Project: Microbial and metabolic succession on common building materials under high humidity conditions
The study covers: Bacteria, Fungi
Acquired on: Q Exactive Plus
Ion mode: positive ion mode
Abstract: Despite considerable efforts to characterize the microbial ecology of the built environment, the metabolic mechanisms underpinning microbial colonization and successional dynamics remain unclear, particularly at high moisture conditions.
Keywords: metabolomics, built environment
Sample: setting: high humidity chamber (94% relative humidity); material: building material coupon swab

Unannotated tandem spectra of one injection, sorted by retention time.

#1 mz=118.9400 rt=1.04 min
strong [above 40% of base peak]: [91.0545,72.9376]
medium [10-40%]: [90.9480,100.0245,78.9974,82.0142,102.0132,97.0078,56.9654,101.0253]

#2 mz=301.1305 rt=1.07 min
strong [above 40% of base peak]: [84.9600,216.9001,198.8892,260.8898]
medium [10-40%]: [242.8786,218.9104,232.9268,214.9175,236.9209,215.9023]

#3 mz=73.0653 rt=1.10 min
strong [above 40% of base peak]: [56.9655]
weak [below 10%]: [73.0654]

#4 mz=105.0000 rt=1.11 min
strong [above 40% of base peak]: [86.9930,68.9826,105.0033]
weak [below 10%]: [56.9654,87.9936,69.9833,84.0153]

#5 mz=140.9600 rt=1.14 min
strong [above 40% of base peak]: [82.0141,100.0245]
medium [10-40%]: [113.9636,86.9560,84.9600]
weak [below 10%]: [56.9655,86.9642,118.0347,123.9548,112.9671]

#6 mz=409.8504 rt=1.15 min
strong [above 40% of base peak]: [214.9168,232.9273]
medium [10-40%]: [250.9385,186.9228]
weak [below 10%]: [84.9601,236.9206,246.9437,204.9321,232.9495,158.9275]

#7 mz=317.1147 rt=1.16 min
strong [above 40% of base peak]: [214.9183,232.9283,84.9600,258.8916]
medium [10-40%]: [196.8898,214.8994,240.8800,186.9226,248.9001,230.8922]

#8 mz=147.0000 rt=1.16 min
strong [above 40% of base peak]: [88.9529,129.0200,128.0190,111.0096,110.0087,130.0167,84.9600,100.9389,112.0062]
medium [10-40%]: [84.9442]

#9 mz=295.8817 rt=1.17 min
strong [above 40% of base peak]: [214.9177,232.9276,84.9601]
medium [10-40%]: [186.9224,250.9371,204.9330,196.8905,258.8910,214.9007,216.9006]

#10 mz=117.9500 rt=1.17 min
strong [above 40% of base peak]: [100.0246,82.0142]
medium [10-40%]: [56.9655]
weak [below 10%]: [100.1124,99.9353,72.9377,58.9984,83.0151,90.9481,91.0545]

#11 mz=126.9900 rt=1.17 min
strong [above 40% of base peak]: [86.9930,100.0244,82.0142,110.0087,105.0034]
medium [10-40%]: [68.9827,84.9601,56.9655]
weak [below 10%]: [72.9376,118.0348]

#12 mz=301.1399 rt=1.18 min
strong [above 40% of base peak]: [84.9601,216.8999,198.8895,260.8896]
medium [10-40%]: [214.9175,232.9273,242.8793,234.9108,215.9027,197.8919]

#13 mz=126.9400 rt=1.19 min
strong [above 40% of base peak]: [84.9601,82.0141,68.9827,110.0087,86.9930,100.0241]
medium [10-40%]: [56.9654,91.0233,105.0036]
weak [below 10%]: [105.0387]

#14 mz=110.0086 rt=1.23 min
strong [above 40% of base peak]: [56.9654,79.0183]
medium [10-40%]: [88.0233,70.0132]

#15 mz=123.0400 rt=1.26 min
strong [above 40% of base peak]: [86.9930,105.0033]
medium [10-40%]: [68.9826,79.0182,56.9654,70.0130]
weak [below 10%]: [88.0234,87.9936,106.0040,86.9561]

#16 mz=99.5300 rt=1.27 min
strong [above 40% of base peak]: [56.9654,79.0182]
medium [10-40%]: [88.0234,70.0130]
weak [below 10%]: [82.0141]

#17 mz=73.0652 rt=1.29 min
strong [above 40% of base peak]: [56.9655]
medium [10-40%]: [73.0653]
weak [below 10%]: [55.0550,56.0502,66.3324]

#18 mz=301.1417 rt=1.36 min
strong [above 40% of base peak]: [84.9600,301.1394,216.8995,232.9268,198.8887,214.9168]
medium [10-40%]: [260.8904,218.9108,242.8801]
weak [below 10%]: [251.1180]

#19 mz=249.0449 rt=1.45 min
strong [above 40% of base peak]: [129.0030,189.0242,143.0186,161.0957]
medium [10-40%]: [147.0138,114.0914,118.0779,249.0447,159.0135,155.0187]

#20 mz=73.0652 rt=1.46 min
strong [above 40% of base peak]: [56.9654,73.0653]
medium [10-40%]: [55.0549,56.0500,60.2612,59.9904,50.0615]

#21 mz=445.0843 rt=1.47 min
strong [above 40% of base peak]: [158.9962]
medium [10-40%]: [219.0175,170.9965,265.0219,279.0385,98.9756,177.0070,144.9804,189.0072]
weak [below 10%]: [73.0472]

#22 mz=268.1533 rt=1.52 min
strong [above 40% of base peak]: [136.0613]
medium [10-40%]: [98.9844,149.0233,195.1013]
weak [below 10%]: [177.0903,249.0498,59.0498,162.9877,98.9754,177.0549]

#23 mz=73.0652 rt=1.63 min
strong [above 40% of base peak]: [73.0653]
medium [10-40%]: [55.0549,56.0502,53.4133,53.4162,67.1985]
weak [below 10%]: [60.2643,55.0716,61.9633,58.8294]

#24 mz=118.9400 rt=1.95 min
strong [above 40% of base peak]: [91.0545]
medium [10-40%]: [72.9376,90.9481]
weak [below 10%]: [56.9428]

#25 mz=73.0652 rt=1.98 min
strong [above 40% of base peak]: [73.0652]
medium [10-40%]: [55.0548,56.0499]
weak [below 10%]: [52.2213]

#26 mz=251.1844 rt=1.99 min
strong [above 40% of base peak]: [149.0230]
medium [10-40%]: [59.0498,120.0570,98.9843]
weak [below 10%]: [233.1891,101.0596,116.9632,104.8770]

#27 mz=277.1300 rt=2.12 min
strong [above 40% of base peak]: [157.0491]
medium [10-40%]: [129.0180,115.0389]
weak [below 10%]: [133.0492,114.0913,105.0182,158.0525,253.8801,139.0021]

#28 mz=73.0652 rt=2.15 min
strong [above 40% of base peak]: [73.0653]
medium [10-40%]: [55.0550,56.0159,50.4207]

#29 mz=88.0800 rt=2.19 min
strong [above 40% of base peak]: [88.0760]
medium [10-40%]: [72.0448,70.0657]
weak [below 10%]: [56.9654,61.0289]

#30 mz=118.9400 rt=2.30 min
strong [above 40% of base peak]: [91.0545]
medium [10-40%]: [72.9376,90.9480]
weak [below 10%]: [56.9428,118.9429]

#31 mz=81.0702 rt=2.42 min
strong [above 40% of base peak]: [81.0703,79.0546]

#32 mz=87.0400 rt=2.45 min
strong [above 40% of base peak]: [70.0655]
medium [10-40%]: [56.9654,59.0497,60.0813]

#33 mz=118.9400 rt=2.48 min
strong [above 40% of base peak]: [91.0545]
weak [below 10%]: [72.9377,90.9481,100.1122,102.0131]

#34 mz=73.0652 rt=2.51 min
strong [above 40% of base peak]: [73.0653]
medium [10-40%]: [55.0549]

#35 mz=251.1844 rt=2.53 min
strong [above 40% of base peak]: [149.0230,59.0498]
medium [10-40%]: [120.0567,98.9842]
weak [below 10%]: [150.0262,177.0539,163.0750,101.0598,179.0002,249.1708]

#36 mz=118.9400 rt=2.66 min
strong [above 40% of base peak]: [91.0545]
medium [10-40%]: [72.9376]
weak [below 10%]: [90.9479,56.9428]

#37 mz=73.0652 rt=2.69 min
strong [above 40% of base peak]: [73.0654]
medium [10-40%]: [55.0548,56.0501,51.8825,54.9324]

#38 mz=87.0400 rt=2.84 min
strong [above 40% of base peak]: [70.0657]
medium [10-40%]: [59.0498,56.9655]
weak [below 10%]: [72.9165]

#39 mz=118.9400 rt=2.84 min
strong [above 40% of base peak]: [91.0545]
medium [10-40%]: [72.9375,90.9481]
weak [below 10%]: [118.9425,56.9429]

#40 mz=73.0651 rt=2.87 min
strong [above 40% of base peak]: [73.0652]
medium [10-40%]: [55.0548,56.0500]
weak [below 10%]: [64.0777,64.0820]

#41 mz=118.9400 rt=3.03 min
strong [above 40% of base peak]: [91.0545]
medium [10-40%]: [72.9377,90.9478,56.9428]
weak [below 10%]: [118.9429,78.9976,100.1124,92.0580]

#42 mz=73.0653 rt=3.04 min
strong [above 40% of base peak]: [73.0653,55.0548]
weak [below 10%]: [56.0502]

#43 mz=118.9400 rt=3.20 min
strong [above 40% of base peak]: [91.0545]
medium [10-40%]: [72.9375,90.9481]
weak [below 10%]: [56.9428,118.9425]

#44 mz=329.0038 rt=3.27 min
strong [above 40% of base peak]: [98.9843]
medium [10-40%]: [91.0545,149.0232]
weak [below 10%]: [236.8775,264.8724,288.8377,90.0223,94.0659]

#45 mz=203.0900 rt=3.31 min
strong [above 40% of base peak]: [162.9685,175.0319,157.0488,133.0491,118.9786,131.9503]

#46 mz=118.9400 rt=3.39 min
strong [above 40% of base peak]: [91.0544]
medium [10-40%]: [72.9375,90.9479]
weak [below 10%]: [56.9427]

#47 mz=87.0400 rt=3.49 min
strong [above 40% of base peak]: [70.0656]
medium [10-40%]: [59.0497,56.9654,77.8764]

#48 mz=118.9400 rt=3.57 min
strong [above 40% of base peak]: [91.0545]
medium [10-40%]: [72.9376,90.9478]
weak [below 10%]: [118.9427,102.0133,56.9429,97.0079]

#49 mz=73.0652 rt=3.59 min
strong [above 40% of base peak]: [73.0652]
medium [10-40%]: [55.0547,55.9767,60.2615,63.9988,57.0703]
weak [below 10%]: [60.1986,63.7481]

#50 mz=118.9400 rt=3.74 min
strong [above 40% of base peak]: [91.0546]
medium [10-40%]: [72.9377,90.9480]
weak [below 10%]: [118.9429,56.9428,100.1123]

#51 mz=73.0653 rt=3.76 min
strong [above 40% of base peak]: [73.0653]
medium [10-40%]: [55.0548]
weak [below 10%]: [58.5560]

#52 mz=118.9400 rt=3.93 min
strong [above 40% of base peak]: [91.0545]
medium [10-40%]: [72.9376]
weak [below 10%]: [90.9480,56.9428,118.9430,78.9972,102.0128,100.1122]

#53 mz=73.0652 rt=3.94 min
strong [above 40% of base peak]: [73.0653]
medium [10-40%]: [55.0549,64.6662,53.3731,54.6081]

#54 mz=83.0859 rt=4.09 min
strong [above 40% of base peak]: [55.0549]
medium [10-40%]: [83.0859]
weak [below 10%]: [50.6390,52.6921,60.2640,70.4216,70.6103,59.3121]

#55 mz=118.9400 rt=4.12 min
strong [above 40% of base peak]: [91.0546]
medium [10-40%]: [72.9376,90.9480]
weak [below 10%]: [56.9429,78.9976,102.0132]

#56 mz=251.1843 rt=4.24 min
strong [above 40% of base peak]: [149.0229]
medium [10-40%]: [59.0498,120.0571]
weak [below 10%]: [98.9842,101.0597,163.0749,216.1841,136.8991,90.0238,151.1736]

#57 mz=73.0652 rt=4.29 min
strong [above 40% of base peak]: [73.0652]
medium [10-40%]: [55.0549,62.1312,50.8679,61.0181,52.1123]

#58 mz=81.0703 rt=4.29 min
strong [above 40% of base peak]: [81.0702,79.0545]
weak [below 10%]: [56.9593]

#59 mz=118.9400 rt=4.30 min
strong [above 40% of base peak]: [91.0546]
medium [10-40%]: [90.9480,72.9376]
weak [below 10%]: [118.9432]

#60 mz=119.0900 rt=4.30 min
strong [above 40% of base peak]: [91.0545]
medium [10-40%]: [72.9376,90.9480]
weak [below 10%]: [102.0132,92.0579,78.9976,56.9429]

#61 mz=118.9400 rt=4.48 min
strong [above 40% of base peak]: [91.0546]
medium [10-40%]: [72.9377,90.9481]
weak [below 10%]: [118.9434,57.0704]

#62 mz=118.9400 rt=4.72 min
strong [above 40% of base peak]: [91.0545]
medium [10-40%]: [72.9375,90.9479]
weak [below 10%]: [56.9428,118.9426,102.0131]

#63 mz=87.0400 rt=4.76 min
strong [above 40% of base peak]: [70.0657]
medium [10-40%]: [59.0498,75.9786,60.0811]

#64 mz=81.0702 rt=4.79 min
strong [above 40% of base peak]: [81.0702,79.0546]

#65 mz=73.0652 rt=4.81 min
strong [above 40% of base peak]: [73.0653]
medium [10-40%]: [51.6091,56.5371]

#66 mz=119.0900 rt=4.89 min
strong [above 40% of base peak]: [91.0545]
medium [10-40%]: [72.9376,90.9478]
weak [below 10%]: [102.0132,56.9428,78.9974,97.0079]

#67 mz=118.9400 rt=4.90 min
strong [above 40% of base peak]: [91.0545]
medium [10-40%]: [72.9376]
weak [below 10%]: [90.9479]

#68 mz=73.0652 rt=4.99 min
strong [above 40% of base peak]: [73.0654,55.0549]
weak [below 10%]: [59.1355,58.6658,52.0489,62.6958]

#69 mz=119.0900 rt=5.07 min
strong [above 40% of base peak]: [91.0544]
medium [10-40%]: [72.9376,90.9478]
weak [below 10%]: [56.9428,102.0131,92.0578,78.9974]

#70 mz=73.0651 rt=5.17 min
strong [above 40% of base peak]: [73.0653]
medium [10-40%]: [55.0548]
weak [below 10%]: [56.0501,51.0103]

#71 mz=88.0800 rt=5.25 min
strong [above 40% of base peak]: [70.0656,72.0449]
medium [10-40%]: [56.9653]

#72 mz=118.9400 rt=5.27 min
strong [above 40% of base peak]: [91.0545]
medium [10-40%]: [72.9376,90.9479]
weak [below 10%]: [56.9428,59.0498,102.0135]

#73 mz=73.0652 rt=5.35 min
strong [above 40% of base peak]: [73.0653,55.0548]
weak [below 10%]: [56.0500,50.6381,60.0354,61.5398,52.7561,51.2081,59.1693]

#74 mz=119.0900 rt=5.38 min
strong [above 40% of base peak]: [91.0545]
medium [10-40%]: [72.9376,90.9481]
weak [below 10%]: [56.9429,78.9976]

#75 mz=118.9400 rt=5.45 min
strong [above 40% of base peak]: [91.0545]
medium [10-40%]: [72.9377,90.9479]
weak [below 10%]: [56.9428,118.9426]

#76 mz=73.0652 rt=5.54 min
strong [above 40% of base peak]: [73.0653,55.0549]

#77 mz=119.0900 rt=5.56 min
strong [above 40% of base peak]: [91.0545]
medium [10-40%]: [72.9376,90.9480]
weak [below 10%]: [56.9429,102.0133]

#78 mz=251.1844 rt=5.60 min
strong [above 40% of base peak]: [149.0231]
medium [10-40%]: [59.0498,120.0566,98.9842]
weak [below 10%]: [177.0543,150.0267,233.1915,194.9410,101.0598,208.2048]

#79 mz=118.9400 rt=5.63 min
strong [above 40% of base peak]: [91.0544]
medium [10-40%]: [72.9376,90.9480]
weak [below 10%]: [56.9428,118.9428]

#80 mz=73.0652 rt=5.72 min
strong [above 40% of base peak]: [73.0653]
medium [10-40%]: [55.0548,53.4214]
weak [below 10%]: [65.5426]

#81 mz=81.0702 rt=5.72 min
strong [above 40% of base peak]: [81.0702,79.0546]
weak [below 10%]: [53.9292]

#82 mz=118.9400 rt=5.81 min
strong [above 40% of base peak]: [91.0545]
medium [10-40%]: [90.9479,72.9378]
weak [below 10%]: [56.9428,118.9428,78.9974,102.0133]

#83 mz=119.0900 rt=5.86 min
strong [above 40% of base peak]: [91.0546]
medium [10-40%]: [72.9377,90.9479]
weak [below 10%]: [56.9428,92.0577]

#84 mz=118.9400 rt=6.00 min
strong [above 40% of base peak]: [91.0546]
medium [10-40%]: [72.9376,90.9480]
weak [below 10%]: [118.9426,56.9428,102.0133]

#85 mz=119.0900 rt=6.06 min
strong [above 40% of base peak]: [91.0544]
medium [10-40%]: [72.9376]
weak [below 10%]: [90.9482,56.9429,102.0136]

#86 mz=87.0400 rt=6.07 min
strong [above 40% of base peak]: [70.0657]
medium [10-40%]: [59.0497,69.0704,60.0813]

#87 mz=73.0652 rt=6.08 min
strong [above 40% of base peak]: [73.0652]
medium [10-40%]: [55.0549,61.6093,51.1871,54.1423,53.4179]

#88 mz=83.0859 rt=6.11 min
strong [above 40% of base peak]: [55.0549]
medium [10-40%]: [80.0638,64.0932,72.9167]

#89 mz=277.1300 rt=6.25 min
strong [above 40% of base peak]: [157.0491]
medium [10-40%]: [129.0179,115.0392]
weak [below 10%]: [133.0495,158.0530,105.0186,114.0915,139.0027,81.0007]

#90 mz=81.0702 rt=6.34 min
strong [above 40% of base peak]: [81.0703,79.0545]
weak [below 10%]: [53.0391,76.9953]

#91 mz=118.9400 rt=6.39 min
strong [above 40% of base peak]: [91.0545]
weak [below 10%]: [72.9375,90.9480,102.0136]

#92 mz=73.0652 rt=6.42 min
strong [above 40% of base peak]: [73.0652]
medium [10-40%]: [55.0548,57.6926,70.3431,58.5734]

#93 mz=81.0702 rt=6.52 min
strong [above 40% of base peak]: [81.0703,79.0546]

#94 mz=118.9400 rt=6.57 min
strong [above 40% of base peak]: [91.0545]
medium [10-40%]: [72.9376]
weak [below 10%]: [90.9480,56.9429]

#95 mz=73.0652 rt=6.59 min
strong [above 40% of base peak]: [73.0651]
medium [10-40%]: [55.0548]
weak [below 10%]: [60.2629,53.9229]

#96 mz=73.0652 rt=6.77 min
strong [above 40% of base peak]: [73.0652]
medium [10-40%]: [55.0548,57.2890,58.7733,65.1449,55.6588,51.9511]

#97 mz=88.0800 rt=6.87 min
strong [above 40% of base peak]: [88.0761]
medium [10-40%]: [70.0657,72.0450]
weak [below 10%]: [73.8855,70.8868]

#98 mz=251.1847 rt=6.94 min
strong [above 40% of base peak]: [149.0230]
medium [10-40%]: [59.0498,120.0571]
weak [below 10%]: [98.9845,81.0702,150.0268,194.9418,101.0602,137.0959,113.9635]

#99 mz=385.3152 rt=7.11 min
strong [above 40% of base peak]: [322.2478,340.2582]
medium [10-40%]: [209.1649,323.2520,341.2639]
weak [below 10%]: [227.1756,176.0464,228.2013,70.9993]

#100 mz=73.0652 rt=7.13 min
strong [above 40% of base peak]: [73.0652]
medium [10-40%]: [55.0548]
weak [below 10%]: [55.8065,55.1551]
